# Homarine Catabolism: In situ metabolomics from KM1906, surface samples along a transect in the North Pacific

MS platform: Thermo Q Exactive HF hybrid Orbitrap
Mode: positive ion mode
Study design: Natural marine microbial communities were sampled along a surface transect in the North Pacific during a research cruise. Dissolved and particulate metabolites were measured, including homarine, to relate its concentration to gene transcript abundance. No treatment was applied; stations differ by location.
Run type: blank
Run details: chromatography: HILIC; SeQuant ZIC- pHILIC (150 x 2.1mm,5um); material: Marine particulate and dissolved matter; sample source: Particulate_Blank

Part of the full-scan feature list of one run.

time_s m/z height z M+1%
5 95.050 1.5e6 1 7
5 61.040 1.4e6 - -
5 102.092 5.0e5 - -
5 105.045 2.7e5 - -
5 88.076 3.9e7 1 4
5 72.081 2.9e7 1 5
5 132.102 2.8e7 - -
5 123.041 2.6e7 1 4
5 116.107 2.2e7 - -
5 114.092 1.7e7 - -
5 70.066 8.7e6 - -
5 82.014 7.0e6 - -
5 94.046 6.7e6 - -
5 158.027 5.9e6 1 6
5 87.092 4.4e6 - -
5 141.051 3.7e6 1 14
5 82.538 3.6e6 - -
5 85.077 3.4e6 - -
5 124.041 3.3e6 1 8
5 181.031 2.6e6 - -
5 86.061 2.2e6 - -
5 94.066 1.8e6 - -
5 60.045 1.4e6 - -
5 84.012 1.2e6 - -
5 224.037 1.1e6 - -
5 90.092 1.1e6 - -
5 155.982 1.1e6 - -
5 212.074 1.1e6 1 11
5 80.050 1.0e6 - -
5 101.026 8.2e5 - -
5 182.032 7.8e5 - -
5 95.044 7.7e5 - -
5 183.028 5.8e5 - -
5 94.546 5.4e5 - -
5 94.547 5.2e5 - -
5 228.069 4.8e5 - -
5 100.076 4.6e5 - -
5 84.081 4.4e5 - -
5 134.118 4.0e5 - -
5 142.002 4.0e5 - -
